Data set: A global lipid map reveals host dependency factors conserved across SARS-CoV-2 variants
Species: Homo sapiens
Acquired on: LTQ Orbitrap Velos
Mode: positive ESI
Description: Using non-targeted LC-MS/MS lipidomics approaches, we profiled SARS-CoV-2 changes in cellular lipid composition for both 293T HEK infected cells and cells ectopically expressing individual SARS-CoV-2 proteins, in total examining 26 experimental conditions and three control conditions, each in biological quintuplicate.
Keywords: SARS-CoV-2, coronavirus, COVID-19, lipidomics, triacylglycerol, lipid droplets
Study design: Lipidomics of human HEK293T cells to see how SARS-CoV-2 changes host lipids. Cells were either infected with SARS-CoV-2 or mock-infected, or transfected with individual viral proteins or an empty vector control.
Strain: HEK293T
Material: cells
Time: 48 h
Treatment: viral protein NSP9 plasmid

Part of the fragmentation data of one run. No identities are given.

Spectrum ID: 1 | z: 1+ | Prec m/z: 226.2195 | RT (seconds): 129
Mass RelativeIntensity
124.159 0.063
127.162 0.163
136.140 0.252
138.989 0.183
150.135 0.516
152.105 0.137
153.918 0.221
167.190 0.334
170.083 0.295
193.212 1.000
194.241 0.211
198.187 0.136
//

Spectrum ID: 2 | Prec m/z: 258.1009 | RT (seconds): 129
Mass RelativeIntensity
100.886 0.020
136.908 0.020
157.948 0.018
222.758 0.020
252.045 0.020
258.097 1.000
//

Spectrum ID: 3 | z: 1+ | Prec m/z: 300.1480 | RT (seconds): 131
Mass RelativeIntensity
128.107 0.093
142.073 0.060
201.107 0.132
201.988 0.031
213.167 0.048
226.259 0.029
243.159 0.033
256.258 0.045
263.177 0.039
265.173 0.209
268.128 0.262
269.245 0.102
282.241 1.000
283.229 0.717
//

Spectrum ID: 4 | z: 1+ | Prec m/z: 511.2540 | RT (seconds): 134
Mass RelativeIntensity
155.115 0.063
177.064 0.084
229.753 0.128
247.949 0.062
273.729 0.066
295.719 0.196
305.217 0.101
324.245 0.097
349.103 0.076
353.095 0.083
369.183 0.059
383.364 0.067
395.025 0.089
397.309 0.058
405.458 0.169
409.268 0.136
413.284 0.059
428.449 0.076
436.930 0.093
448.110 0.066
449.303 0.124
451.130 0.166
453.159 0.380
458.872 0.098
459.793 0.071
465.132 0.085
467.210 0.189
476.151 0.131
479.042 0.061
489.120 0.061
492.337 0.202
493.227 1.000
494.155 0.896
499.606 0.187
502.592 0.525
511.258 0.338
//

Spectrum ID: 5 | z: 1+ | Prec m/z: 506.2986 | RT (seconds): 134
Mass RelativeIntensity
470.302 0.039
471.187 0.176
488.394 0.168
489.240 1.000
//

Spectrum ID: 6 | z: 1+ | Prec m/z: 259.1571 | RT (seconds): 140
Mass RelativeIntensity
104.119 0.022
119.155 0.069
125.159 0.037
171.039 0.048
197.133 0.024
198.059 0.109
201.088 0.033
213.201 0.041
215.125 1.000
217.141 0.026
223.215 0.035
231.172 0.037
241.121 0.332
//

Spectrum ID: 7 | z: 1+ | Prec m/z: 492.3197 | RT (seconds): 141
Mass RelativeIntensity
184.087 0.024
323.218 0.022
328.308 0.026
357.120 0.085
358.184 0.024
366.325 0.023
369.359 0.026
375.296 0.064
392.227 0.039
410.276 0.034
412.262 0.048
429.428 0.038
431.486 0.039
432.261 0.026
433.300 0.022
434.238 0.097
439.266 0.032
447.432 0.039
448.205 0.030
456.252 0.088
457.204 0.207
460.211 0.052
460.993 0.034
464.374 0.021
473.693 0.080
474.301 0.736
475.238 1.000
481.263 0.040
483.522 0.044
//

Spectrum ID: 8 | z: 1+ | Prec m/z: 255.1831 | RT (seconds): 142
Mass RelativeIntensity
113.019 0.033
133.139 0.034
151.033 0.031
155.081 0.149
163.164 0.059
167.125 0.046
177.110 0.035
179.192 0.084
185.165 0.054
191.105 0.048
195.218 0.179
199.226 0.041
209.212 0.194
211.165 0.086
212.140 0.020
213.198 0.068
219.174 0.071
223.201 0.049
224.194 0.026
227.235 0.163
237.125 1.000
240.243 0.025
//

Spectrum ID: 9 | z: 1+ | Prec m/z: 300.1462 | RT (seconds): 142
Mass RelativeIntensity
100.112 0.010
102.983 0.006
133.086 0.005
136.062 0.015
198.161 0.014
238.217 0.010
254.213 0.008
282.114 0.010
284.118 0.005
300.146 1.000
//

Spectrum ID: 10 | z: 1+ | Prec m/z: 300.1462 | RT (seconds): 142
Mass RelativeIntensity
193.159 0.025
194.236 0.029
198.162 0.082
218.201 0.034
227.176 0.028
237.250 0.023
238.230 0.126
239.202 0.079
240.237 0.051
242.139 0.026
253.141 0.048
256.227 0.032
258.075 0.053
264.224 0.048
265.078 0.023
268.260 0.038
272.203 0.052
281.185 0.143
282.147 0.578
283.147 1.000
//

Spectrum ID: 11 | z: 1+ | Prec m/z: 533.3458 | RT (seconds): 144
Mass RelativeIntensity
173.053 0.034
207.983 0.049
250.735 0.064
273.795 0.064
295.706 0.154
318.115 0.034
365.967 0.083
375.420 0.046
381.180 0.073
404.999 0.069
435.475 0.035
443.300 0.073
446.135 0.044
451.313 0.039
453.391 0.070
454.221 0.050
455.229 0.043
457.414 0.050
471.201 0.043
472.233 0.073
473.201 0.066
474.195 0.041
475.243 0.120
480.803 0.067
487.461 0.103
489.284 0.077
491.315 0.053
497.452 0.161
498.315 0.118
501.280 0.062
515.248 1.000
516.225 0.591
517.129 0.036
521.040 0.042
522.088 0.046
524.811 0.489
//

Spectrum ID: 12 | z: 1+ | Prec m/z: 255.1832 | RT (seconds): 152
Mass RelativeIntensity
113.139 0.252
114.101 0.063
135.135 0.169
155.181 0.286
157.067 0.248
173.188 0.102
177.218 0.052
181.205 0.059
187.058 0.254
194.178 0.256
195.140 0.162
199.073 0.118
213.269 0.077
219.229 0.259
226.880 0.095
237.214 1.000
238.198 0.166
//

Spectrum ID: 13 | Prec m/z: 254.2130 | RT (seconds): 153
Mass RelativeIntensity
150.151 0.108
154.193 0.049
155.181 0.096
165.038 0.047
167.134 0.067
170.135 0.176
183.970 0.191
208.107 0.179
212.250 0.055
219.159 0.092
226.171 0.038
236.156 1.000
//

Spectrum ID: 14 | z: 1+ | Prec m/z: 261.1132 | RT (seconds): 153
Mass RelativeIntensity
107.074 0.009
107.875 0.009
118.909 0.010
122.967 0.008
129.053 0.083
155.049 0.026
168.119 0.009
183.940 0.009
200.129 0.009
201.091 0.009
207.930 0.009
211.970 0.010
243.102 0.103
252.004 0.009
261.111 1.000
//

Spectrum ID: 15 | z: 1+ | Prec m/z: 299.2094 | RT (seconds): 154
Mass RelativeIntensity
68.996 0.020
97.137 0.033
129.983 0.047
133.974 0.028
136.026 0.031
153.116 0.026
155.132 0.095
165.082 0.039
184.154 0.098
196.099 0.026
197.107 0.080
198.135 0.995
199.113 0.059
210.150 0.036
210.871 0.057
212.242 0.024
225.121 0.060
229.199 0.028
235.082 0.022
241.177 0.104
253.075 0.160
254.143 0.030
255.215 0.172
256.198 0.106
263.185 0.103
267.322 0.226
268.271 0.193
271.227 0.109
280.292 0.049
281.169 1.000
282.075 0.064
284.230 0.035
//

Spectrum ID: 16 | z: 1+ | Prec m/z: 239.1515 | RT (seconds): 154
Mass RelativeIntensity
93.917 0.062
95.956 0.062
100.031 0.070
109.026 0.065
116.963 0.059
127.971 0.068
133.087 1.000
137.997 0.063
138.054 0.064
177.115 0.117
195.124 0.111
209.252 0.070
//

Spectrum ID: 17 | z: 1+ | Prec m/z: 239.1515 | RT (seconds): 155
Mass RelativeIntensity
89.086 0.293
109.146 0.021
132.996 1.000
151.165 0.124
161.089 0.043
177.086 0.157
195.186 0.121
197.136 0.027
221.151 0.229
//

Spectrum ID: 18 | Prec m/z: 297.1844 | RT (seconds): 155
Mass RelativeIntensity
145.101 0.063
185.128 0.065
251.181 0.093
265.739 0.055
269.155 0.056
297.187 1.000
//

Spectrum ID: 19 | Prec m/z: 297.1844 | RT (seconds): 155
Mass RelativeIntensity
133.091 0.052
139.037 0.037
165.146 0.047
169.114 0.042
177.159 0.027
193.126 0.025
209.137 0.030
211.185 0.065
213.093 0.036
223.140 0.085
236.264 0.138
237.261 0.040
239.058 0.032
251.155 0.114
252.213 0.050
253.127 0.047
255.065 0.101
261.106 0.056
269.230 0.146
279.079 1.000
280.026 0.095
282.140 0.047
//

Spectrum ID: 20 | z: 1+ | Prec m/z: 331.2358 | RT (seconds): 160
Mass RelativeIntensity
110.139 0.021
185.073 1.000
187.082 0.118
199.107 0.202
203.081 0.100
256.143 0.110
267.274 0.031
269.224 0.026
270.173 0.272
285.066 0.054
313.189 0.156
//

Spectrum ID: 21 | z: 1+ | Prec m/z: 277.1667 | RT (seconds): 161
Mass RelativeIntensity
100.086 0.045
122.927 0.038
133.014 0.029
137.180 0.025
145.156 0.025
147.124 0.055
157.176 0.031
165.116 0.132
177.138 0.106
187.091 0.074
193.146 0.081
195.045 0.090
199.046 0.031
203.086 0.271
209.097 0.030
216.179 0.617
219.157 0.092
220.071 0.044
221.119 0.115
231.163 0.435
233.188 0.024
235.228 0.054
241.220 0.094
245.166 0.083
258.295 0.054
259.176 1.000
//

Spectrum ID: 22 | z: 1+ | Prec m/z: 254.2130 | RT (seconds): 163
Mass RelativeIntensity
89.005 0.082
90.965 0.037
110.145 0.021
114.150 0.094
136.091 0.073
141.183 0.108
155.203 0.140
165.130 0.141
167.006 0.065
172.099 0.202
172.975 1.000
178.112 0.094
186.978 0.934
193.202 0.130
195.163 0.304
196.981 0.251
198.122 0.275
208.181 0.429
210.124 0.150
218.257 0.087
222.238 0.599
223.220 0.205
226.221 0.331
227.138 0.171
236.230 0.888
237.270 0.120
//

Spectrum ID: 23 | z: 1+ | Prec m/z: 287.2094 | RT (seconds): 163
Mass RelativeIntensity
112.875 0.036
121.164 0.022
123.100 0.024
141.123 0.058
155.135 0.142
156.174 0.045
159.136 0.069
160.154 0.061
172.160 0.070
177.166 0.210
180.087 0.021
187.130 0.050
188.107 0.093
189.174 0.046
194.147 0.023
201.208 0.021
205.017 0.032
212.140 0.023
216.230 0.028
217.133 0.061
219.175 0.070
223.140 0.048
226.144 0.838
229.267 0.090
230.240 0.025
231.190 0.049
233.191 0.063
237.095 0.042
240.224 0.039
241.209 0.158
243.254 0.257
245.232 0.054
251.128 0.062
255.223 0.468
259.198 0.164
269.209 1.000
//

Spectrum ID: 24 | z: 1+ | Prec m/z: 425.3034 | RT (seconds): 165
Mass RelativeIntensity
167.151 0.079
175.110 0.049
181.047 0.066
184.149 0.097
194.198 0.064
205.165 0.087
225.259 0.198
243.030 0.097
258.200 0.063
263.084 0.054
267.769 0.048
282.196 0.051
291.338 0.054
295.195 0.049
306.103 0.048
313.141 0.053
327.304 0.177
331.171 0.055
341.831 0.067
343.166 0.482
344.297 0.206
351.029 0.081
355.140 0.048
356.951 0.200
365.310 0.207
367.204 0.475
369.199 0.056
379.122 0.090
381.244 0.060
383.278 0.122
389.334 0.115
393.397 0.158
395.190 0.055
407.168 1.000
408.290 0.316
410.212 0.063
//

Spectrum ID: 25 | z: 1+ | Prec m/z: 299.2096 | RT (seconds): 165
Mass RelativeIntensity
84.110 0.023
147.156 0.022
185.210 0.021
198.175 1.000
200.136 0.081
211.250 0.116
214.993 0.040
217.239 0.037
235.234 0.049
238.256 0.183
239.164 0.165
241.238 0.029
243.192 0.065
253.205 0.534
254.271 0.190
256.254 0.250
263.154 0.105
267.308 0.143
281.261 0.775
282.213 0.130
//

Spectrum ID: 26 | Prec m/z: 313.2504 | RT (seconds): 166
Mass RelativeIntensity
99.120 0.023
169.176 0.022
171.138 0.029
185.062 0.128
199.149 0.023
201.181 0.112
250.237 0.037
252.192 1.000
267.119 0.080
268.180 0.341
285.247 0.038
295.186 0.106
//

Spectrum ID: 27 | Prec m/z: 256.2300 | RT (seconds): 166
Mass RelativeIntensity
100.008 0.009
104.993 0.025
105.996 0.021
138.092 0.008
238.182 0.049
238.217 0.053
256.229 1.000
//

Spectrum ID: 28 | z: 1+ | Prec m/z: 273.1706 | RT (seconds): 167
Mass RelativeIntensity
123.166 0.040
145.185 0.189
148.011 0.112
178.183 0.053
185.107 0.116
195.217 0.052
199.167 0.247
212.245 0.169
213.171 0.158
215.144 0.302
217.121 0.054
227.147 0.165
229.100 0.052
237.120 0.037
241.252 0.104
245.203 0.221
255.187 1.000
256.287 0.130
//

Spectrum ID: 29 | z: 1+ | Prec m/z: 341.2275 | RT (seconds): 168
Mass RelativeIntensity
85.081 0.048
95.094 0.029
109.092 0.053
123.104 0.030
156.987 0.049
166.129 0.030
181.156 0.063
197.145 0.050
199.099 0.050
203.256 0.043
207.072 0.041
211.026 0.023
239.147 0.028
241.111 0.599
249.256 0.050
253.157 0.022
259.144 0.069
267.190 0.084
271.250 0.034
278.213 0.042
279.290 0.034
280.181 1.000
281.264 0.226
283.335 0.089
285.206 0.089
295.181 0.047
296.092 0.096
297.148 0.056
298.162 0.039
299.335 0.183
305.126 0.044
308.104 0.043
309.132 0.065
313.274 0.025
323.199 0.794
324.286 0.036
//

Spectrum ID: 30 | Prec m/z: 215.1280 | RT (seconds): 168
Mass RelativeIntensity
83.106 0.372
99.129 0.427
109.056 0.282
111.088 0.181
127.165 0.105
130.166 0.374
145.146 0.287
147.102 0.163
157.007 0.127
158.202 0.049
170.064 0.353
183.232 0.293
195.101 0.537
197.228 1.000
198.217 0.950
//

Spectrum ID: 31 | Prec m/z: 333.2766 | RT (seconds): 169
Mass RelativeIntensity
102.108 0.035
119.108 0.160
250.925 0.062
254.211 0.022
271.253 0.028
272.153 1.000
272.814 0.045
287.252 0.100
288.945 0.021
297.176 0.022
305.211 0.041
315.159 0.538
323.751 0.023
//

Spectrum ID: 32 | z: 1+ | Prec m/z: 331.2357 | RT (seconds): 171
Mass RelativeIntensity
100.051 0.038
119.144 0.035
185.123 1.000
187.231 0.088
199.177 0.152
203.075 0.204
232.224 0.049
243.199 0.035
252.252 0.043
253.184 0.035
255.144 0.022
257.212 0.022
267.219 0.027
269.274 0.028
270.198 0.379
275.299 0.022
285.235 0.177
287.197 0.023
295.246 0.047
297.241 0.036
299.227 0.025
303.255 0.029
313.198 0.674
314.252 0.026
//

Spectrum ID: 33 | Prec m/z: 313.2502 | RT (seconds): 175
Mass RelativeIntensity
99.124 0.027
138.115 0.055
250.184 0.056
252.165 1.000
267.170 0.022
268.181 0.514
270.223 0.023
285.272 0.037
295.191 0.138
//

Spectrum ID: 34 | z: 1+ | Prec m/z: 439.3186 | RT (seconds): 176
Mass RelativeIntensity
117.102 0.044
127.105 0.052
151.046 0.077
166.979 0.058
225.282 0.043
239.153 0.049
253.969 0.045
255.169 0.049
268.210 0.050
296.174 0.131
301.241 0.142
313.220 0.070
321.189 0.073
323.217 0.168
325.314 0.046
335.204 0.091
340.205 0.199
352.275 0.054
357.025 0.246
363.197 0.056
369.320 0.062
379.249 0.063
380.376 0.054
381.221 0.514
382.151 0.056
383.309 0.082
384.379 0.046
394.235 0.051
395.365 0.084
397.152 0.073
403.161 0.083
405.256 0.045
407.292 0.124
421.219 1.000
422.206 0.465
423.140 0.067
//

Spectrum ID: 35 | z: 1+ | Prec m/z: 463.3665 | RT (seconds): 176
Mass RelativeIntensity
220.986 0.034
239.104 0.036
299.372 0.026
347.383 0.028
364.289 0.056
376.244 1.000
377.390 0.025
379.121 0.023
381.183 0.083
387.299 0.037
399.161 0.027
401.237 0.042
402.305 0.029
403.294 0.033
404.205 0.027
405.310 0.073
409.440 0.035
415.261 0.021
417.401 0.047
419.274 0.055
431.327 0.050
444.467 0.055
445.327 0.312
446.289 0.211
453.784 0.044
//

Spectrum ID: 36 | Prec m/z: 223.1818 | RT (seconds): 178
Mass RelativeIntensity
62.999 0.044
70.080 0.110
91.076 0.033
99.962 0.178
107.092 0.026
110.096 0.216
127.053 0.897
139.182 0.099
141.187 0.234
143.139 0.072
147.108 0.054
149.190 0.171
153.018 0.031
154.191 0.122
163.135 0.120
166.210 0.204
177.095 0.639
177.977 0.028
179.216 0.138
181.113 0.219
187.155 0.131
192.233 0.139
195.117 0.087
199.939 0.098
205.193 1.000
//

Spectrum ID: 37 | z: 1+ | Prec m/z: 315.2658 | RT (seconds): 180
Mass RelativeIntensity
254.213 1.000
315.266 0.197
//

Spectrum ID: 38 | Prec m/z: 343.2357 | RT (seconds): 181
Mass RelativeIntensity
116.071 0.054
199.145 0.074
201.161 0.225
282.152 0.022
282.244 1.000
343.238 0.128
//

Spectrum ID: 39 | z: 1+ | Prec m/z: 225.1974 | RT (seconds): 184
Mass RelativeIntensity
97.101 0.023
123.110 0.082
129.065 0.037
137.047 0.035
142.127 0.022
143.171 0.070
166.205 0.141
168.936 0.118
181.154 0.057
183.124 0.114
189.189 0.253
193.246 0.191
207.220 1.000
//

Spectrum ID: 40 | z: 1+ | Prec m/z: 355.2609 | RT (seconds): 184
Mass RelativeIntensity
131.137 0.042
140.129 0.039
163.017 0.027
169.124 0.025
205.149 0.028
207.037 0.032
221.185 0.048
240.239 0.029
241.158 0.043
249.236 0.022
252.244 0.037
253.024 0.033
254.266 0.044
255.244 0.102
263.294 0.044
273.084 0.045
281.164 0.038
282.320 0.023
285.326 0.033
294.284 0.158
295.201 0.091
297.306 0.121
299.206 0.033
309.294 0.101
311.269 0.023
313.265 0.061
327.330 0.071
336.343 0.037
337.266 1.000
338.319 0.067
//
